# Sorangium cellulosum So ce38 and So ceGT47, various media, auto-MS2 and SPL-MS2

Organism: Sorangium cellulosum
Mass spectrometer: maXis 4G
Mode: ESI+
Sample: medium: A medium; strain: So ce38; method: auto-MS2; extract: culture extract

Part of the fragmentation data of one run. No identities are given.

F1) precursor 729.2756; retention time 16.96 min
266.2459 7
267.2518 4
285.2579 10
287.2722 8
292.2629 9
302.2824 4
304.2986 20
305.3042 6
344.2957 6
362.2459 3
362.3039 23
363.3080 7
550.4953 8
552.5128 20
553.5146 6
559.5060 12
560.5078 6
561.5213 8
568.5063 25
569.5114 10
570.5212 45
571.5246 21
572.5286 6
586.5168 36
587.5190 20
588.5319 100
589.5356 46
590.5386 8
648.4739 3
650.4924 3
651.5157 4
660.5311 14
661.5331 7
668.5010 6
700.5250 5
711.5417 7

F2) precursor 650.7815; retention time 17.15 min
267.2686 3
268.2641 8
269.2703 3
283.2657 3
509.4904 100
510.4939 35
511.4964 11
617.4924 3

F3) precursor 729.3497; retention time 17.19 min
266.2479 9
285.2555 12
287.2719 7
292.2621 7
293.2690 3
302.2834 7
304.2990 34
305.3017 7
308.2565 5
344.2921 11
356.2908 3
362.3036 26
364.3222 4
509.4893 4
542.5275 4
550.4963 7
551.4959 4
552.5114 19
553.5120 9
554.5171 4
559.5043 13
561.5255 5
568.5053 21
569.5103 8
570.5215 58
571.5242 17
572.5305 5
586.5157 37
587.5214 19
588.5321 100
589.5365 35
590.5392 11
591.5472 4
668.4990 7
711.5398 9
712.5453 6

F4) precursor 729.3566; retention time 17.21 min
207.2114 8
249.2202 4
266.2467 7
278.2501 6
285.2576 10
286.2601 5
287.2706 9
292.2608 6
302.2852 5
304.2983 26
305.3018 5
344.2940 8
362.3036 23
363.3089 6
364.3177 4
550.4966 10
552.5135 16
553.5162 5
559.5061 14
560.5089 4
561.5197 7
568.5075 14
569.5092 12
570.5230 46
571.5244 17
572.5317 5
586.5153 35
587.5202 18
588.5327 100
589.5365 41
590.5418 11
660.5292 8
661.5312 6
668.4996 5
686.5428 7
712.5424 5

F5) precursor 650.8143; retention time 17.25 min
211.2417 4
225.2224 3
268.2634 4
383.2491 4
509.4913 100
510.4945 49
511.4962 10

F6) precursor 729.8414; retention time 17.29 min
207.2102 5
266.2484 7
267.2531 4
285.2573 8
286.2604 6
287.2725 8
288.2753 4
292.2619 10
302.2833 6
304.2987 20
305.3019 6
308.2564 9
344.2919 8
362.3028 21
363.3064 9
442.2661 4
550.4965 8
552.5105 15
553.5152 12
559.5056 14
560.5098 6
561.5205 8
568.5056 16
569.5064 4
570.5220 44
571.5249 21
572.5295 5
586.5161 30
587.5194 20
588.5320 100
589.5361 45
590.5366 8
591.5448 4
668.4983 7
693.5273 4
711.5417 6

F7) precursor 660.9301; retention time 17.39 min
167.1796 5
177.1628 5
180.0435 5
221.2296 5
261.2565 10
262.2592 5
263.2724 10
264.2749 5
267.2664 5
279.2678 56
280.2704 9
281.2827 9
297.2772 14
301.1406 9
341.3039 11
359.3137 8
369.2388 4
395.2542 32
519.5187 8
521.4921 7
522.4941 5
566.4320 6
617.4882 100
618.4914 51
619.4954 12
636.5247 8
650.5084 7

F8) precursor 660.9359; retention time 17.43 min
173.0210 7
179.1811 7
180.0421 5
207.2122 5
221.2274 9
223.2418 3
253.2528 5
261.2567 11
262.2599 6
263.2742 7
279.2669 33
280.2693 4
281.2816 6
297.2782 7
301.1402 4
305.2799 3
359.3108 8
360.3171 4
387.2742 5
395.2533 20
396.2582 8
519.5121 12
520.5131 5
617.4892 100
618.4913 34
619.4946 14
620.4979 4
637.5323 4
650.5034 4

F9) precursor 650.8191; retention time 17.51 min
268.2628 10
383.2554 3
509.4908 100
510.4926 31
511.4961 17

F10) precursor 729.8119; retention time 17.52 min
207.2102 4
266.2476 8
267.2506 3
285.2578 6
287.2739 4
292.2641 5
302.2848 6
304.2987 27
305.3044 9
316.2969 4
337.2719 3
344.2953 4
362.3040 14
363.3089 9
364.3193 5
509.4928 5
550.4928 4
551.4974 4
552.5128 15
553.5140 7
559.5080 13
560.5076 5
561.5238 6
568.5060 7
569.5109 8
570.5219 44
571.5259 17
572.5297 3
586.5157 25
587.5215 14
588.5325 100
589.5353 38
590.5402 7
591.5474 4
650.4886 4
711.5430 4

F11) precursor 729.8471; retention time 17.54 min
231.2138 4
249.2248 3
266.2477 5
285.2568 10
287.2714 8
292.2645 10
302.2841 7
304.2983 35
305.3011 6
344.2955 4
362.3040 23
363.3073 8
364.3140 3
374.3067 4
550.4938 5
552.5113 21
553.5141 8
559.5052 14
561.5176 8
568.5052 12
569.5070 6
570.5223 44
571.5252 30
572.5304 6
586.5178 23
587.5223 9
588.5340 100
589.5361 38
590.5394 11
650.4882 5
650.5172 4
660.5297 16
661.5328 7
686.5452 12
687.5532 7
711.5370 7

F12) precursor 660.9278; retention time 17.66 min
155.0095 6
165.1645 6
173.0211 12
180.0420 7
225.2244 5
261.2575 17
263.2736 8
279.2676 36
280.2705 8
281.2828 9
395.2536 36
396.2577 9
617.4883 100
618.4902 26
619.4940 15
620.4990 7

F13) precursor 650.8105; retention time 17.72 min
268.2647 7
383.2548 5
426.2980 5
509.4907 100
510.4942 30
511.4989 8

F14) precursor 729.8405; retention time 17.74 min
249.2201 4
285.2551 6
287.2730 7
292.2637 6
302.2845 4
304.3000 23
305.3039 6
308.2593 6
337.2757 6
344.2930 5
362.3039 20
363.3074 10
525.5188 4
552.5121 19
553.5178 9
559.5052 20
560.5109 4
561.5195 8
568.5067 5
570.5214 45
571.5253 17
572.5334 7
586.5167 21
587.5239 13
588.5323 100
589.5352 35
590.5412 18
636.5381 6
650.4974 6
660.5294 13
661.5317 5
668.5012 5
686.5479 11
687.5532 4
700.5190 3
711.5403 7

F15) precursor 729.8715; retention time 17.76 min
266.2460 10
267.2527 4
278.2443 5
287.2724 11
292.2620 9
302.2843 7
304.2991 30
305.3019 6
308.2592 5
344.2946 5
362.3042 20
363.3085 5
364.3183 4
524.5187 4
541.5142 7
552.5110 19
553.5121 8
559.5068 14
560.5104 5
561.5237 5
568.5108 6
570.5223 56
571.5240 26
572.5269 10
573.5392 5
586.5182 11
587.5203 13
588.5332 100
589.5377 39
590.5401 13
636.5246 5
660.5276 8
661.5342 5
668.4963 6
686.5455 8
711.5455 8

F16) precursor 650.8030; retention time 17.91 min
268.2640 6
269.2852 8
285.2762 5
383.2517 4
395.2580 4
509.4917 100
510.4933 41
511.4983 11
512.5005 5

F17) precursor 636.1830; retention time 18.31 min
211.2429 14
269.2831 100
270.2892 20
285.2791 31
365.2461 20
383.2531 24
591.4713 14
593.4877 39
594.4915 24

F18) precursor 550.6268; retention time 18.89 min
547.5034 10
548.5078 7
550.6263 100

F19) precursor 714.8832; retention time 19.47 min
233.2251 4
245.2257 5
250.2533 16
262.2527 100
263.2553 19
264.2558 6
272.2573 10
273.2584 5
280.2624 24
281.2641 6
282.2789 6
339.2874 6
395.2541 4
504.4781 12
505.4795 8
516.4760 36
517.4791 13
518.4923 15
519.4944 11
534.4860 39
535.4881 16
556.5403 8
570.4869 4
572.4973 4
574.5561 5
575.5014 10
576.5065 6
622.5111 4
636.5258 15
637.5345 7
680.4780 4
696.5398 12
697.5379 8
708.5088 4

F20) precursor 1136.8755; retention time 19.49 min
309.2784 100
310.2823 24
335.2915 4
441.3565 5
573.5155 4
613.4744 5
1136.8749 50

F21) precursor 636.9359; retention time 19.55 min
211.2402 12
241.2515 5
263.2360 8
267.2661 6
269.2834 100
269.3152 6
270.2861 22
271.2906 5
285.2787 38
286.2826 6
313.2728 5
337.2728 33
338.2753 25
365.2442 7
383.2531 26
384.2570 9
495.5152 7
496.5131 6
527.4991 5
593.4875 65
594.4921 25
595.5018 10
599.4992 11
600.5013 5
605.4727 5
634.5349 7

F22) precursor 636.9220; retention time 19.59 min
173.0207 7
241.2554 7
269.2837 100
270.2873 26
285.2776 46
286.2832 7
293.2115 10
337.2734 34
338.2772 8
365.2440 7
383.2561 40
384.2581 8
495.5115 11
496.5127 7
527.4977 6
593.4879 65
594.4897 30
595.4922 7
599.4979 7
600.5026 6

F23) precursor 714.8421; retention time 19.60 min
233.2262 6
245.2270 8
250.2534 9
251.2580 3
262.2523 100
263.2552 28
269.2828 4
272.2576 9
280.2631 21
281.2647 4
282.2395 2
304.2979 2
339.2932 3
348.2888 3
368.3132 3
504.4754 14
505.4798 4
506.4859 3
516.4757 26
517.4788 18
518.4879 10
519.4921 3
534.4862 25
535.4917 8
556.5426 3
570.4852 2
572.5048 2
574.5551 4
575.4958 3
593.4872 2
696.5379 11
697.5441 7

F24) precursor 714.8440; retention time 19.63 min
233.2261 6
245.2271 6
250.2521 19
262.2521 100
263.2553 25
272.2579 12
280.2627 12
305.3009 4
348.3293 4
504.4769 9
505.4763 6
516.4748 34
517.4790 13
518.4888 13
519.4959 5
534.4875 29
535.4908 11
572.5029 4
574.5530 12
575.4996 11
575.5568 8
636.5321 11
637.5341 5
696.5400 12
697.5428 7

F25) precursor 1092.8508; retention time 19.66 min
309.2774 100
310.2823 36
311.2812 8
335.2944 7
353.3046 6
562.5234 5
622.5161 6
636.5280 18
637.5388 8
648.5348 5
820.4035 6
836.6196 5
848.6014 5
879.4313 5
948.7840 4
965.6880 5
976.7323 4
989.7176 4
1092.8500 43

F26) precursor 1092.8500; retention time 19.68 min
291.2643 3
309.2778 100
310.2818 27
311.2568 4
311.2852 5
353.3026 6
441.3539 5
562.5273 3
573.5158 3
636.5300 16
637.5281 6
764.8366 4
875.4503 3
898.9736 4
1092.8488 45

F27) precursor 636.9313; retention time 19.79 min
180.0409 5
211.2428 17
241.2523 12
269.2831 100
270.2863 21
271.2898 6
285.2783 29
286.2826 11
337.2704 7
383.2539 21
384.2576 6
495.5099 12
496.5143 8
593.4885 63
594.4911 27
595.4924 9

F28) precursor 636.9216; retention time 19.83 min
173.0200 7
180.0420 7
211.2406 7
241.2501 11
269.2836 100
270.2862 19
285.2782 40
286.2796 7
303.2869 4
365.2417 10
383.2558 24
385.2614 7
495.5109 13
572.5584 4
593.4876 57
593.5461 5
594.4910 30
595.4949 7
596.4982 5
622.5170 5

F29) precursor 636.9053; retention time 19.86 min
211.2409 16
241.2530 9
269.2835 100
270.2878 12
285.2785 25
286.2816 8
365.2444 9
383.2545 17
384.2575 5
495.5096 9
593.4880 62
594.4925 28
595.4967 6

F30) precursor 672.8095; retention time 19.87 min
269.2801 5
278.2477 5
280.2738 6
531.4752 100
532.4771 52
533.4843 8
535.5057 6
627.4730 6

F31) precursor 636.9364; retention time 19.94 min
180.0433 5
211.2415 12
241.2523 9
269.2835 100
270.2867 27
285.2784 27
286.2821 11
365.2445 10
383.2539 28
493.4576 6
494.4614 6
495.5109 15
593.4902 62
594.4920 23
595.4952 7
622.5198 5

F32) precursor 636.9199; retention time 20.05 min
211.2423 9
241.2531 9
269.2831 100
270.2862 33
285.2780 40
286.2797 6
365.2433 10
383.2556 30
493.4542 8
495.5135 10
593.4871 64
594.4914 31
595.4961 11

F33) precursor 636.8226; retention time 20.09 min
211.2425 8
269.2835 100
270.2865 21
271.2904 8
285.2782 44
286.2814 9
299.2925 5
365.2425 6
383.2552 30
384.2614 8
493.4574 6
495.5125 11
496.5193 5
593.4886 68
594.4910 32
595.4924 6

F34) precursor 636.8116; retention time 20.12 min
211.2412 12
241.2530 6
267.2683 5
269.2834 100
270.2877 24
271.2892 5
285.2783 22
286.2816 12
365.2441 12
366.2471 5
383.2527 23
384.2560 7
495.5107 7
496.5123 5
593.4875 64
594.4925 22

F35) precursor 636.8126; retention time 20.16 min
211.2437 8
241.2513 12
269.2839 100
270.2868 27
285.2777 28
365.2407 7
383.2545 28
384.2561 6
493.4611 7
495.5096 12
496.5154 6
593.4887 59
594.4914 25
595.4930 9

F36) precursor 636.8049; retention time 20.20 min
211.2423 10
241.2519 6
269.2836 100
270.2870 18
285.2781 26
286.2793 6
337.2736 6
365.2449 9
383.2549 16
493.4586 11
495.5131 11
496.5137 6
593.4880 57
594.4910 27

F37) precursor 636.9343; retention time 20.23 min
155.0130 4
211.2405 7
241.2513 7
269.2835 100
270.2863 17
285.2779 29
286.2825 6
365.2426 9
383.2549 21
495.5111 15
593.4876 46
594.4916 25
595.4918 6

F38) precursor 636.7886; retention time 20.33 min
180.0432 8
211.2430 7
241.2532 8
267.2644 6
269.2830 100
270.2863 30
285.2781 35
286.2801 10
299.2888 5
365.2426 11
383.2552 27
493.4505 5
494.4670 7
495.5123 6
593.4893 65
594.4935 18
595.4986 9

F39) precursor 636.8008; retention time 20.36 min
169.1971 6
211.2405 9
241.2497 7
242.2526 7
269.2835 100
270.2885 29
285.2776 36
286.2795 13
298.2776 5
365.2424 13
383.2549 26
493.4601 7
495.5098 11
554.5452 6
593.4893 62
594.4914 27
595.4966 10
633.5073 6

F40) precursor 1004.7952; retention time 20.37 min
291.2676 4
309.2777 100
310.2816 22
311.2843 6
353.3020 6
441.3499 3
593.4941 3
845.5984 3
1000.6823 4
1001.7276 6
1002.7213 11
1004.7936 32

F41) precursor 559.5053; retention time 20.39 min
299.2579 16
304.2989 5
524.4723 4
559.5042 100
